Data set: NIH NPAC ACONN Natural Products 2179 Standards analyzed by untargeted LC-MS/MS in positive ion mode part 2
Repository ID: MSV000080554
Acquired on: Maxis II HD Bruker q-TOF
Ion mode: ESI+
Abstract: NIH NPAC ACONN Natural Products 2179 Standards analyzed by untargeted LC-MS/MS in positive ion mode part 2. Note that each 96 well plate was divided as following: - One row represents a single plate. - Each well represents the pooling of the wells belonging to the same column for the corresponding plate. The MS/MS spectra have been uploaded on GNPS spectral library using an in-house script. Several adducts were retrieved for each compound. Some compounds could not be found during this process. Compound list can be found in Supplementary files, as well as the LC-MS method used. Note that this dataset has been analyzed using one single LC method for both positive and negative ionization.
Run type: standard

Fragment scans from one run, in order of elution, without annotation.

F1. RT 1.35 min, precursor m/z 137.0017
{76.9993: 6 / 77.9883: 33 / 78.0127: 10 / 86.0034: 28 / 86.9921: 100 / 87.9286: 5 / 90.0044: 6 / 95.0087: 52 / 95.9207: 6 / 95.9997: 67 / 97.0069: 8 / 99.0058: 9 / 104.0143: 49 / 125.0116: 6}

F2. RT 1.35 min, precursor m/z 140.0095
{93.9826: 29 / 97.0062: 100 / 99.0005: 34 / 109.0081: 24 / 110.0065: 13 / 117.0141: 25 / 118.0143: 15 / 119.0150: 24 / 122.9869: 15 / 124.9645: 37 / 125.9562: 16 / 125.9730: 21 / 126.9838: 13 / 131.9921: 11}

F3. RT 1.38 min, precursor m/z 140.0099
{78.9937: 33 / 88.9924: 60 / 97.0083: 100 / 99.0012: 36 / 108.9984: 23 / 109.9405: 19 / 110.0085: 41 / 117.0132: 29 / 118.0142: 23 / 119.0010: 73 / 124.9653: 57}

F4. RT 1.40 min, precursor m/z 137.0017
{74.0119: 16 / 77.9880: 17 / 86.0019: 20 / 86.9923: 63 / 87.9271: 8 / 87.9913: 8 / 95.0091: 96 / 95.9983: 100 / 97.0041: 12 / 99.0056: 5 / 102.9534: 5 / 104.0132: 67 / 105.0060: 7 / 116.0081: 12}

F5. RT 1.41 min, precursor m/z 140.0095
{78.9926: 32 / 79.0211: 17 / 79.9731: 18 / 80.9858: 12 / 90.9854: 11 / 97.0065: 100 / 97.9946: 16 / 99.0042: 51 / 101.9937: 33 / 106.9559: 27 / 108.9966: 18 / 115.0015: 16 / 115.0198: 10 / 124.9593: 32}

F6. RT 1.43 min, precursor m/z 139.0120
{76.9575: 7 / 78.9965: 30 / 80.9896: 6 / 86.0034: 8 / 97.0058: 100 / 101.9987: 7 / 104.9964: 10 / 106.9745: 10 / 108.9918: 18 / 109.0113: 19 / 119.9631: 7 / 122.9684: 9 / 123.9758: 7 / 134.9874: 5}

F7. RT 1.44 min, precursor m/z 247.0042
{90.9023: 17 / 108.9149: 10 / 125.0002: 21 / 143.0139: 52 / 143.9817: 35 / 144.9854: 9 / 153.8928: 29 / 159.0075: 100 / 168.9169: 20 / 168.9894: 14 / 171.9052: 31 / 186.9285: 35 / 187.0019: 69 / 189.9135: 11}

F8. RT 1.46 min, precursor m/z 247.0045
{90.9025: 13 / 125.0017: 31 / 125.9709: 8 / 140.9944: 18 / 143.0119: 35 / 143.9838: 38 / 153.8931: 25 / 159.0077: 100 / 168.9163: 37 / 168.9906: 27 / 171.9056: 31 / 186.9280: 34 / 187.0028: 68 / 189.9172: 14}

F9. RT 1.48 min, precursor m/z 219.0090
{99.0043: 7 / 110.9874: 4 / 125.9694: 4 / 134.9577: 8 / 140.9964: 15 / 143.9535: 4 / 143.9833: 46 / 145.9792: 5 / 152.9681: 6 / 158.9557: 5 / 159.0079: 100 / 174.9855: 4 / 196.9473: 6 / 205.9732: 4}

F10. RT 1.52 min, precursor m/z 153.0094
{78.9954: 18 / 90.9785: 12 / 97.0071: 100 / 101.0146: 27 / 102.0143: 12 / 109.0115: 23 / 110.0192: 34 / 118.0161: 34 / 118.9835: 10 / 123.0097: 16 / 124.9882: 15 / 138.9990: 11 / 140.9781: 25 / 141.0145: 32}

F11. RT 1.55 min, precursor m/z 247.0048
{90.9039: 13 / 109.9773: 15 / 124.9998: 27 / 140.9984: 27 / 143.0104: 63 / 143.9815: 21 / 153.8927: 27 / 159.0060: 100 / 168.9190: 29 / 168.9913: 43 / 171.9056: 44 / 186.9286: 59 / 187.0030: 47 / 189.9129: 14}

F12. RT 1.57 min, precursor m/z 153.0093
{78.9971: 39 / 90.9805: 30 / 97.0051: 78 / 101.0128: 70 / 104.9835: 27 / 107.0032: 18 / 108.9905: 21 / 110.0175: 41 / 118.0156: 47 / 123.0082: 100 / 138.9996: 17 / 140.9806: 59 / 141.0177: 54 / 141.9858: 59}

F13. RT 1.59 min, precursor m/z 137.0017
{74.0093: 7 / 74.9393: 7 / 77.9886: 29 / 78.9508: 7 / 79.0169: 10 / 86.0040: 44 / 86.9922: 61 / 95.0093: 100 / 95.9981: 94 / 99.0081: 10 / 104.0155: 47 / 116.0079: 9 / 116.9934: 8 / 127.9978: 7}

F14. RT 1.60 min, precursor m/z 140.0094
{78.9973: 37 / 80.0211: 16 / 80.9937: 24 / 88.9910: 16 / 92.0862: 18 / 96.0082: 15 / 97.0069: 100 / 99.0028: 99 / 115.0126: 18 / 119.0131: 10 / 124.9621: 15 / 124.9818: 10 / 125.0023: 11 / 127.9510: 12}

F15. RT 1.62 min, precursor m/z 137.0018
{77.9880: 16 / 79.0204: 5 / 86.0041: 16 / 86.9933: 75 / 95.0096: 91 / 95.9675: 7 / 95.9982: 100 / 96.9949: 8 / 102.9518: 7 / 104.0122: 40 / 116.0045: 21 / 118.0030: 5 / 125.9903: 5 / 134.9235: 5}

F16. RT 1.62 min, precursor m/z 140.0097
{78.9970: 100 / 80.9921: 45 / 97.0084: 75 / 99.0042: 40 / 101.9786: 17 / 106.9748: 19 / 110.0089: 49 / 111.0234: 21 / 118.0071: 22 / 119.0095: 19 / 123.9720: 16 / 123.9930: 17 / 124.9657: 26 / 127.9601: 18}

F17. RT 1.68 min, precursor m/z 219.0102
{99.0038: 18 / 108.9607: 5 / 125.9720: 13 / 140.9966: 35 / 143.9301: 7 / 143.9824: 41 / 144.9884: 4 / 145.9799: 7 / 150.9486: 3 / 158.9528: 16 / 159.0071: 100 / 160.0122: 7 / 168.9465: 8 / 219.0076: 8}

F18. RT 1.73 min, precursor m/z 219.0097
{92.9814: 4 / 97.0046: 5 / 99.0032: 6 / 122.9806: 5 / 125.9753: 5 / 140.9963: 14 / 143.9274: 7 / 143.9861: 37 / 145.9844: 8 / 152.9705: 5 / 158.9535: 9 / 159.0067: 100 / 161.9492: 4 / 177.0165: 4}

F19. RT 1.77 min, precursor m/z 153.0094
{78.9956: 37 / 94.1210: 8 / 97.0073: 100 / 101.0126: 41 / 104.9884: 12 / 109.0121: 31 / 110.0217: 8 / 115.0167: 8 / 118.0160: 30 / 123.0080: 30 / 139.0030: 25 / 140.9818: 19 / 141.0135: 21 / 141.9878: 34}

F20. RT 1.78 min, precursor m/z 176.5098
{76.9981: 7 / 77.9879: 6 / 86.0031: 33 / 86.9934: 14 / 95.0089: 100 / 96.0005: 14 / 104.0139: 49 / 105.0136: 5 / 107.0012: 4 / 116.0059: 31 / 118.0002: 5 / 125.0113: 13 / 146.0077: 11}

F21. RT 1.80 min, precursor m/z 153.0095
{72.9344: 11 / 78.9950: 48 / 79.0192: 18 / 97.0077: 100 / 101.0142: 17 / 104.9940: 10 / 109.0113: 16 / 110.0203: 28 / 118.0151: 19 / 122.9678: 20 / 123.0058: 26 / 138.9997: 14 / 140.9805: 30 / 141.0163: 38}

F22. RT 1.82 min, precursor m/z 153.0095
{78.9949: 48 / 97.0075: 100 / 101.0151: 20 / 104.9942: 19 / 106.9885: 10 / 108.9888: 15 / 110.0187: 17 / 122.9672: 9 / 123.0075: 25 / 123.1655: 10 / 138.9928: 10 / 140.9791: 25 / 141.0161: 26 / 141.9902: 9}

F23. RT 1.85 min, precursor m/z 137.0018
{76.9979: 6 / 77.9877: 44 / 86.0031: 67 / 86.9929: 93 / 95.0081: 97 / 95.0844: 6 / 95.9996: 100 / 104.0121: 33 / 108.0116: 5 / 109.0085: 6 / 115.9927: 7 / 116.0063: 14 / 120.0031: 6 / 125.0109: 23}

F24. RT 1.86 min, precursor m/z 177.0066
{76.9978: 7 / 77.9880: 6 / 86.0030: 27 / 86.9901: 9 / 95.0089: 100 / 96.0058: 29 / 97.0032: 10 / 104.0137: 42 / 105.0126: 13 / 116.0054: 34 / 117.0027: 12 / 118.0014: 6 / 125.0132: 11 / 126.0067: 7}

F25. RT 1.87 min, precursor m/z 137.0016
{72.9360: 5 / 76.9977: 6 / 77.9858: 28 / 86.0029: 52 / 86.9924: 77 / 94.9599: 6 / 95.0089: 93 / 95.9989: 100 / 97.0068: 12 / 99.0060: 6 / 104.0139: 43 / 109.9872: 7 / 116.0057: 12 / 125.0112: 6}

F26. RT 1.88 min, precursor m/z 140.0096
{78.9961: 29 / 80.9943: 10 / 81.0172: 12 / 83.0537: 11 / 88.9753: 10 / 88.9917: 17 / 92.9742: 10 / 97.0039: 36 / 99.0037: 100 / 101.9912: 11 / 117.0122: 10 / 119.0162: 27 / 124.9639: 47 / 125.9696: 31}

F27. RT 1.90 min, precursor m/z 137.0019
{73.9801: 4 / 77.9876: 39 / 86.0032: 56 / 86.9932: 66 / 87.9913: 4 / 95.0095: 100 / 95.9979: 100 / 97.0007: 12 / 104.0142: 71 / 105.0141: 5 / 106.9996: 6 / 109.9883: 5 / 110.9970: 5 / 116.0047: 24}

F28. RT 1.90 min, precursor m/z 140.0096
{79.0172: 36 / 80.0313: 12 / 90.9755: 15 / 97.0074: 77 / 99.0035: 100 / 101.9888: 33 / 104.9550: 14 / 116.8868: 14 / 117.0131: 32 / 119.0115: 27 / 121.9983: 12 / 122.9674: 29 / 124.9654: 57 / 125.9923: 15}

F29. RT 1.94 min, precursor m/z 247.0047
{90.9035: 19 / 108.9156: 10 / 124.9998: 11 / 140.9979: 21 / 143.0124: 30 / 143.9827: 25 / 153.8943: 31 / 159.0070: 100 / 168.9187: 22 / 168.9914: 17 / 171.9047: 42 / 186.9279: 52 / 187.0018: 37 / 189.9138: 9}

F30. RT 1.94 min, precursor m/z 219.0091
{108.9605: 4 / 110.9887: 5 / 122.9869: 8 / 125.9725: 12 / 140.9923: 9 / 143.9282: 3 / 143.9829: 45 / 145.9796: 4 / 158.9537: 26 / 159.0069: 100 / 170.9878: 4 / 177.0130: 3 / 201.0007: 8 / 219.0121: 18}

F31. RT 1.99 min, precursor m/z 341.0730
{79.0203: 25 / 134.9794: 32 / 135.0817: 6 / 152.9898: 13 / 170.9994: 14 / 181.0507: 6 / 223.1125: 8 / 263.0587: 10 / 272.0648: 100 / 273.0728: 6 / 281.0680: 10 / 293.0642: 12 / 302.0673: 45 / 311.0718: 16}

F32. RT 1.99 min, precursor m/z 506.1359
{135.0831: 11 / 343.0889: 16 / 355.0887: 14 / 371.0880: 15 / 419.1205: 31 / 428.1263: 100 / 429.1144: 16 / 437.1299: 77 / 438.1350: 34 / 446.1366: 98 / 447.1404: 26 / 467.1326: 31 / 468.1283: 20 / 476.1371: 19}

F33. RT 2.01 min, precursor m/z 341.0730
{79.0231: 43 / 134.9786: 41 / 152.9891: 64 / 171.0008: 27 / 179.0398: 16 / 216.0468: 15 / 225.0536: 16 / 258.0742: 18 / 263.0616: 18 / 272.0626: 100 / 281.0658: 18 / 302.0673: 70 / 303.0718: 18 / 333.0475: 17}

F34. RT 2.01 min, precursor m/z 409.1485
{156.0928: 15 / 165.0737: 16 / 177.0562: 13 / 179.0871: 13 / 187.0777: 19 / 220.0878: 16 / 222.1051: 17 / 223.1144: 24 / 253.1200: 22 / 267.1342: 15 / 281.1194: 18 / 345.1351: 19 / 373.1379: 15 / 391.1409: 100}

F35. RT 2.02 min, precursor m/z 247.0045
{108.9124: 10 / 125.0019: 29 / 125.9741: 13 / 140.9988: 35 / 143.0115: 60 / 143.9832: 37 / 153.8960: 31 / 159.0072: 100 / 168.9180: 51 / 168.9918: 47 / 171.9050: 70 / 186.9286: 70 / 187.0022: 60 / 204.9394: 14}

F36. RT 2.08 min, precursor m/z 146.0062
{70.9539: 24 / 71.9265: 19 / 72.9305: 18 / 86.9935: 23 / 90.9466: 73 / 93.9643: 22 / 95.0105: 100 / 95.9878: 23 / 96.0015: 44 / 106.9761: 20 / 108.9604: 52 / 116.9101: 35 / 134.9213: 100 / 135.9209: 21}

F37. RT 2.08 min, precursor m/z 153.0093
{78.9963: 22 / 79.0203: 11 / 88.9931: 4 / 97.0080: 100 / 101.0135: 7 / 104.9938: 26 / 108.9895: 14 / 109.0115: 4 / 110.0176: 9 / 118.0136: 14 / 123.0101: 14 / 138.9992: 5 / 140.9821: 22 / 141.0141: 10}

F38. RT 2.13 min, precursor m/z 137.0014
{77.0010: 10 / 77.9877: 33 / 81.9937: 6 / 86.0025: 38 / 86.9928: 52 / 89.9996: 7 / 95.0094: 92 / 95.9981: 100 / 96.9991: 13 / 101.0112: 4 / 104.0143: 47 / 107.0010: 9 / 116.0072: 17 / 125.0102: 6}

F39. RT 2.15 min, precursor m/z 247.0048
{90.9026: 18 / 125.0020: 28 / 140.9947: 21 / 143.0111: 78 / 143.9836: 36 / 153.8940: 31 / 159.0072: 100 / 168.9168: 36 / 168.9915: 29 / 171.9044: 47 / 186.9279: 94 / 187.0020: 72 / 189.9172: 8 / 204.9356: 10}

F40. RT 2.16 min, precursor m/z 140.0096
{78.9960: 38 / 80.0281: 6 / 80.9876: 12 / 88.9918: 12 / 90.9859: 11 / 97.0077: 100 / 98.0139: 5 / 99.0032: 85 / 106.9512: 8 / 106.9990: 12 / 110.0099: 6 / 117.0150: 13 / 119.0011: 6 / 124.9659: 12}

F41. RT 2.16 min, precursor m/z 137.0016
{76.9977: 10 / 77.9881: 19 / 80.0130: 8 / 85.9466: 4 / 86.0021: 30 / 86.9925: 100 / 95.0098: 93 / 95.9982: 65 / 97.0070: 10 / 98.9825: 3 / 102.9514: 5 / 104.0134: 52 / 116.0054: 12 / 125.0124: 3}

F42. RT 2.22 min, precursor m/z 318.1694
{84.9590: 100 / 102.9702: 27 / 120.9810: 11 / 134.9789: 11 / 162.9738: 49 / 171.0003: 6 / 180.9831: 57 / 188.0705: 15 / 198.9930: 25 / 202.0599: 10 / 218.0823: 20 / 240.9886: 24 / 286.1444: 25 / 318.1691: 8}

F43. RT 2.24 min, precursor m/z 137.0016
{77.0021: 7 / 77.9888: 15 / 78.9953: 7 / 79.0206: 6 / 86.0024: 21 / 86.9931: 89 / 87.9927: 8 / 95.0094: 100 / 95.9979: 65 / 96.0798: 6 / 104.0140: 49 / 116.0057: 22 / 120.9627: 6 / 129.0078: 4}

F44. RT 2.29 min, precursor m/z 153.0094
{78.9956: 25 / 97.0069: 100 / 101.0166: 8 / 104.9832: 7 / 104.9964: 10 / 108.9883: 9 / 109.0103: 17 / 110.0182: 14 / 122.9682: 17 / 123.0093: 45 / 139.0031: 8 / 140.9775: 23 / 141.0156: 23 / 141.9873: 13}

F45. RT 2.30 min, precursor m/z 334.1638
{101.9480: 9 / 134.9559: 20 / 135.0677: 9 / 152.9680: 19 / 155.9808: 9 / 178.0871: 27 / 178.9433: 10 / 196.9569: 27 / 197.9744: 10 / 206.0792: 23 / 215.9858: 18 / 259.1251: 10 / 302.1391: 10 / 334.1649: 100}

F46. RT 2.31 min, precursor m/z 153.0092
{78.9975: 33 / 97.0069: 100 / 104.9597: 17 / 108.9915: 10 / 109.0125: 24 / 110.0182: 17 / 118.0149: 16 / 120.9886: 12 / 122.9690: 17 / 123.0082: 23 / 139.0011: 11 / 140.9790: 20 / 141.0173: 14 / 141.9873: 15}

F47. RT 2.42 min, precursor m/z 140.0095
{78.9959: 30 / 80.9924: 29 / 89.9915: 13 / 94.9869: 9 / 97.0076: 70 / 99.0030: 100 / 109.0063: 22 / 110.0104: 12 / 115.0151: 21 / 117.0128: 31 / 122.9472: 11 / 123.9815: 11 / 124.9650: 13 / 125.9706: 26}

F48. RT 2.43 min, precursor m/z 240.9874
{84.9583: 100 / 102.9716: 25 / 120.9795: 7 / 141.0654: 3 / 152.9900: 5 / 154.0586: 5 / 160.9914: 4 / 162.9765: 11 / 171.0004: 5 / 180.9852: 42 / 194.0879: 4 / 198.9943: 15 / 199.0608: 7 / 214.0888: 5}

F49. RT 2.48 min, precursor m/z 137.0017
{73.9894: 5 / 77.9863: 25 / 86.0050: 19 / 86.9918: 76 / 95.0091: 100 / 95.0468: 7 / 95.9984: 74 / 97.0025: 8 / 99.1287: 4 / 104.0133: 63 / 116.0060: 13 / 116.9960: 6 / 118.9920: 9 / 125.0126: 4}

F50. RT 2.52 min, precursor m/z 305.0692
{98.9755: 60 / 116.9871: 27 / 119.0484: 39 / 131.0491: 58 / 147.0446: 100 / 149.0602: 23 / 153.0111: 19 / 158.9970: 29 / 177.0056: 29 / 219.0180: 23 / 237.0294: 23 / 241.0400: 21 / 257.0327: 25 / 265.0385: 30}

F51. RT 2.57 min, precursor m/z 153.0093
{88.9651: 7 / 90.9781: 16 / 97.0070: 100 / 101.0130: 15 / 108.9889: 8 / 109.0119: 9 / 110.0023: 6 / 118.0176: 14 / 123.0079: 13 / 133.0135: 7 / 137.0190: 7 / 138.9978: 14 / 140.9789: 30 / 141.0177: 40}

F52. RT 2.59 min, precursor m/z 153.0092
{74.9304: 10 / 78.9969: 13 / 79.0209: 15 / 96.9872: 14 / 97.0072: 100 / 101.0131: 30 / 104.9946: 15 / 108.9942: 19 / 110.0185: 12 / 118.0198: 16 / 123.0057: 24 / 139.0016: 13 / 140.9756: 16 / 141.0189: 37}

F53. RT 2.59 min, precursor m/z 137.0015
{70.9809: 4 / 77.0036: 8 / 77.9868: 42 / 86.0029: 40 / 86.9926: 100 / 87.9281: 11 / 87.9943: 16 / 95.0092: 96 / 96.0000: 70 / 96.9974: 6 / 99.0054: 15 / 103.9851: 5 / 104.0145: 62 / 116.0051: 22}

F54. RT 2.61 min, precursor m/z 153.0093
{78.9961: 58 / 90.9494: 20 / 97.0096: 100 / 104.9968: 29 / 106.9761: 13 / 108.9903: 29 / 110.0196: 23 / 123.0100: 33 / 127.9786: 29 / 135.9316: 14 / 139.0004: 12 / 140.9797: 37 / 141.0178: 23 / 141.9860: 19}

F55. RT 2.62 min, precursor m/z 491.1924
{79.0203: 100 / 149.0606: 4 / 303.1629: 4 / 313.1402: 3 / 331.1503: 14 / 359.1515: 8 / 367.1800: 3 / 377.1608: 13 / 395.1732: 19 / 413.1788: 23 / 414.1784: 5 / 431.2034: 5}

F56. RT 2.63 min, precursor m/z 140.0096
{78.9941: 100 / 79.0234: 20 / 80.9924: 76 / 93.9775: 14 / 97.0064: 90 / 99.0029: 70 / 110.0078: 21 / 112.0387: 13 / 115.0174: 13 / 117.0147: 51 / 119.0171: 34 / 123.9856: 25 / 124.9661: 30}

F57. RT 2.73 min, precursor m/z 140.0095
{78.9956: 57 / 88.9962: 32 / 97.0088: 100 / 99.0050: 73 / 101.9911: 9 / 103.9825: 24 / 106.9888: 14 / 110.0086: 27 / 117.0071: 6 / 118.9964: 19 / 122.9695: 29 / 124.9610: 26 / 125.9470: 11 / 125.9757: 21}

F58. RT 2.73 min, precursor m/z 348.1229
{260.0700: 5 / 274.0891: 4 / 275.0939: 9 / 287.0941: 3 / 290.0791: 13 / 291.0845: 4 / 303.0895: 4 / 304.0966: 27 / 305.1017: 5 / 318.0746: 8 / 319.0688: 3 / 332.0920: 36 / 333.0990: 16 / 348.1248: 100}

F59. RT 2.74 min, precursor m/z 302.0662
{137.0114: 44 / 145.0532: 34 / 152.9652: 43 / 152.9934: 34 / 155.0291: 38 / 168.9682: 33 / 183.0166: 42 / 187.0618: 57 / 202.0474: 39 / 214.0793: 41 / 216.0699: 40 / 225.0247: 34 / 230.0788: 100 / 232.0983: 33}

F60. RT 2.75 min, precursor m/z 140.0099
{78.9963: 37 / 79.0193: 24 / 80.9914: 26 / 88.9913: 29 / 97.0081: 72 / 97.9998: 11 / 99.0027: 100 / 101.9959: 16 / 110.0104: 18 / 110.9690: 11 / 118.9874: 12 / 124.9621: 42 / 125.9777: 13 / 133.1218: 12}

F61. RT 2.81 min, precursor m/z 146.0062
{72.9356: 20 / 77.9911: 15 / 86.9934: 35 / 89.9369: 20 / 90.9486: 31 / 95.0087: 75 / 95.9989: 67 / 104.0164: 100 / 105.0185: 14 / 108.9598: 18 / 116.0066: 37 / 125.0125: 25 / 134.9213: 38 / 136.9224: 30}

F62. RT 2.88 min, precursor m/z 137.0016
{76.9974: 8 / 77.9861: 21 / 86.0010: 19 / 86.9924: 59 / 95.0090: 100 / 95.0501: 4 / 95.1225: 4 / 95.9981: 80 / 97.0010: 5 / 99.0051: 5 / 104.0141: 56 / 106.9984: 4 / 116.0052: 10 / 125.0115: 9}

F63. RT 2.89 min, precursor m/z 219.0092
{72.0784: 7 / 79.0212: 5 / 92.9737: 5 / 97.0090: 18 / 99.0061: 11 / 110.9838: 5 / 119.0223: 6 / 140.9969: 22 / 143.9299: 8 / 143.9828: 45 / 158.9535: 11 / 159.0078: 100 / 176.9699: 6 / 219.0106: 21}

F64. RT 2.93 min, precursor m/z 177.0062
{86.0030: 28 / 86.9986: 19 / 95.0096: 100 / 96.0057: 31 / 97.0044: 9 / 104.0142: 41 / 105.0113: 12 / 106.0109: 4 / 108.9923: 4 / 116.0074: 30 / 117.0037: 17 / 118.0013: 12 / 125.0112: 10 / 147.0053: 12}

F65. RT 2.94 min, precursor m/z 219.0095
{96.0136: 5 / 122.9871: 11 / 140.9976: 22 / 143.9824: 39 / 144.9699: 7 / 147.0453: 6 / 158.0580: 4 / 158.9530: 14 / 159.0073: 100 / 160.9972: 6 / 168.9562: 4 / 190.0531: 5 / 205.0751: 5 / 219.0089: 6}

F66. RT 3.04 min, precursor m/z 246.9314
{90.9035: 16 / 108.9136: 11 / 125.0000: 17 / 140.9960: 23 / 143.0117: 33 / 143.9840: 25 / 153.8936: 34 / 159.0081: 100 / 168.9157: 34 / 168.9907: 39 / 171.9041: 39 / 186.9272: 64 / 187.0037: 42 / 189.9148: 10}

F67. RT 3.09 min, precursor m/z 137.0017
{77.9891: 15 / 86.0037: 36 / 86.9925: 69 / 87.9296: 7 / 87.9950: 6 / 95.0089: 100 / 95.9981: 82 / 96.9989: 11 / 99.0041: 6 / 102.9484: 4 / 104.0130: 51 / 104.0629: 5 / 105.0098: 5 / 116.0067: 15}

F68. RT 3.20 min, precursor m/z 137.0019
{76.9974: 12 / 77.9870: 36 / 86.0039: 15 / 86.9927: 54 / 88.0000: 6 / 90.0071: 4 / 95.0081: 100 / 95.9990: 84 / 99.0056: 4 / 102.9522: 7 / 104.0143: 48 / 107.0004: 5 / 116.0058: 15 / 125.0104: 9}

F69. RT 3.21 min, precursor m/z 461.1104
{189.0958: 23 / 197.1366: 19 / 210.9995: 29 / 217.0314: 47 / 231.0121: 29 / 235.0429: 22 / 241.0719: 63 / 287.0760: 20 / 305.0824: 39 / 323.1000: 47 / 324.0955: 18 / 341.1034: 30 / 383.1000: 100 / 401.1121: 38}

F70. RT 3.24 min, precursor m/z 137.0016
{74.0111: 6 / 76.9992: 13 / 77.9868: 26 / 80.0119: 5 / 80.9576: 7 / 86.0021: 39 / 86.9933: 84 / 87.9980: 10 / 95.0089: 100 / 95.9652: 5 / 95.9785: 7 / 95.9989: 52 / 97.0041: 16 / 104.0150: 42}

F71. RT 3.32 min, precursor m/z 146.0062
{70.9563: 32 / 71.9247: 22 / 72.9377: 22 / 77.9873: 17 / 86.0017: 27 / 87.9269: 26 / 90.9485: 82 / 95.0079: 100 / 95.0354: 17 / 95.9969: 79 / 104.0137: 51 / 108.9578: 28 / 116.0056: 32 / 135.9256: 21}

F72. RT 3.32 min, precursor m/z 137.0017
{76.9983: 13 / 77.9855: 23 / 85.9873: 7 / 86.0025: 20 / 86.9924: 68 / 87.9277: 5 / 95.0086: 100 / 95.9990: 56 / 97.0007: 14 / 100.0007: 6 / 104.0149: 39 / 105.0042: 7 / 116.0056: 14 / 125.0110: 6}

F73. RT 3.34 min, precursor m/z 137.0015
{77.0000: 6 / 77.9872: 32 / 86.0038: 16 / 86.9920: 100 / 87.1101: 7 / 88.0001: 11 / 95.0092: 99 / 95.9980: 95 / 97.0039: 9 / 104.0143: 39 / 107.0027: 10 / 108.0193: 7 / 108.9986: 8 / 116.0054: 34}

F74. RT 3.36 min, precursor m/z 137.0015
{76.9976: 5 / 77.9868: 18 / 80.0132: 7 / 86.0033: 24 / 86.9922: 85 / 87.1194: 5 / 87.9881: 4 / 95.0092: 100 / 96.0001: 73 / 97.0047: 6 / 104.0133: 20 / 109.9873: 4 / 116.0062: 15 / 125.0098: 4}

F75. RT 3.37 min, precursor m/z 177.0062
{86.0035: 32 / 86.9971: 18 / 87.9954: 8 / 95.0088: 100 / 96.0032: 19 / 97.0029: 9 / 104.0137: 44 / 105.0122: 13 / 107.0006: 9 / 108.9950: 8 / 116.0062: 24 / 117.0051: 17 / 125.0115: 15 / 147.0090: 8}

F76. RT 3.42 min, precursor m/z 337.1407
{101.9511: 46 / 119.9602: 22 / 137.9725: 13 / 152.9515: 19 / 179.9650: 12 / 180.9074: 11 / 197.9779: 37 / 199.9721: 13 / 215.9805: 37 / 216.9849: 19 / 217.9831: 19 / 258.9666: 10 / 259.9759: 10 / 337.1406: 100}

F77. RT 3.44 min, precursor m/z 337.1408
{91.0544: 16 / 101.9507: 100 / 119.9590: 48 / 137.9732: 34 / 154.1371: 17 / 179.9631: 35 / 180.9074: 25 / 180.9654: 18 / 181.9683: 17 / 197.9738: 35 / 215.9870: 25 / 216.9873: 39 / 257.9790: 16 / 259.9726: 23}

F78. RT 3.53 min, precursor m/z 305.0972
{79.0203: 21 / 110.9757: 27 / 116.9873: 28 / 119.0858: 100 / 128.9842: 21 / 132.0428: 20 / 134.9826: 25 / 135.0827: 35 / 141.0242: 31 / 146.9960: 32 / 181.0025: 17 / 199.0555: 33 / 207.0009: 26 / 208.0592: 23}

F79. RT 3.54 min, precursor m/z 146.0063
{71.9280: 12 / 72.9356: 21 / 77.9873: 7 / 86.0038: 18 / 86.9919: 36 / 88.9682: 11 / 95.0090: 100 / 95.9963: 31 / 97.0026: 22 / 98.9970: 10 / 102.9518: 11 / 104.0139: 64 / 117.9091: 9 / 134.9201: 7}

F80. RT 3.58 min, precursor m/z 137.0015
{77.9863: 17 / 78.9791: 4 / 85.9265: 3 / 86.0018: 17 / 86.9559: 4 / 86.9935: 72 / 88.0316: 4 / 95.0094: 100 / 95.9985: 59 / 96.9902: 5 / 102.9559: 5 / 104.0147: 45 / 116.0052: 10 / 118.9498: 4}

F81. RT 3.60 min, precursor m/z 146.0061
{71.9291: 17 / 86.0034: 21 / 90.9471: 14 / 91.9500: 14 / 95.0095: 100 / 96.0016: 54 / 104.0132: 53 / 108.9581: 32 / 115.9767: 24 / 116.0122: 13 / 116.9110: 46 / 124.9884: 15 / 134.9213: 15 / 136.9101: 16}

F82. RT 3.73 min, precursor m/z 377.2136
{79.0214: 100 / 80.0277: 6 / 124.0412: 9 / 133.0778: 8 / 134.9806: 5 / 146.0051: 8 / 155.0858: 15 / 182.1050: 8 / 187.1150: 6 / 197.1265: 12 / 205.0774: 6 / 253.1966: 10 / 299.1953: 11 / 359.2153: 5}

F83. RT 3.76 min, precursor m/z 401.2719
{79.0204: 100 / 93.0701: 9 / 95.0847: 8 / 109.1032: 10 / 121.1014: 10 / 123.1161: 7 / 135.1162: 15 / 149.1326: 21 / 163.1494: 11 / 177.1655: 7 / 277.2526: 40 / 278.2565: 8 / 305.2487: 13 / 323.2575: 12}

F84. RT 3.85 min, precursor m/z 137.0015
{77.9887: 33 / 79.0191: 12 / 82.9543: 10 / 86.0044: 20 / 86.9930: 85 / 87.0457: 10 / 95.0093: 96 / 95.9991: 100 / 97.0056: 9 / 99.0038: 7 / 102.9523: 10 / 104.0142: 63 / 105.0048: 7 / 116.0048: 12}

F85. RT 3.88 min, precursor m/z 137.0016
{77.0000: 8 / 77.9875: 55 / 78.9791: 15 / 86.0011: 43 / 86.9920: 69 / 87.9916: 7 / 95.0077: 100 / 95.0788: 7 / 95.9986: 71 / 99.9999: 7 / 104.0121: 29 / 105.0028: 14 / 116.0062: 21 / 125.0113: 7}

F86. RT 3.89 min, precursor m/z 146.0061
{72.9263: 12 / 74.0104: 22 / 74.9746: 17 / 86.9920: 31 / 93.9395: 6 / 95.0082: 100 / 95.0849: 7 / 95.9964: 22 / 104.0161: 54 / 134.9206: 16 / 136.9120: 12 / 139.0549: 8}

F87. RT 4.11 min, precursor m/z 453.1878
{79.0202: 13 / 117.0949: 10 / 123.1164: 9 / 153.9586: 12 / 155.0103: 13 / 171.0393: 10 / 290.1443: 8 / 323.2661: 8 / 337.2619: 18 / 338.2881: 12 / 353.1152: 11 / 418.1013: 8 / 438.1541: 11 / 453.1862: 100}

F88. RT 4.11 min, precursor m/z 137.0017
{73.0713: 9 / 77.9793: 28 / 86.9924: 76 / 87.9276: 11 / 87.9890: 11 / 95.0068: 91 / 95.9991: 100 / 97.0041: 13 / 100.9381: 13 / 103.9595: 11 / 104.0146: 40 / 116.0069: 13}

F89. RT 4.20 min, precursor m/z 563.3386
{79.0196: 100 / 95.0848: 47 / 109.1003: 31 / 119.0845: 40 / 135.1145: 23 / 145.1005: 23 / 147.0798: 25 / 148.1207: 24 / 171.1242: 37 / 175.1482: 34 / 187.1122: 32 / 421.3120: 33 / 449.3112: 29 / 485.3308: 52}

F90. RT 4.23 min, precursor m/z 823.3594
{423.1794: 100 / 424.1829: 21 / 441.1903: 11}

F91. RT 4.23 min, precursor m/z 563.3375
{79.0227: 36 / 107.0895: 51 / 131.0870: 73 / 157.1014: 40 / 161.0957: 36 / 187.1466: 29 / 203.1789: 51 / 220.0526: 32 / 235.1731: 31 / 354.1462: 90 / 355.1133: 39 / 391.2926: 31 / 421.3100: 100 / 449.2997: 35}
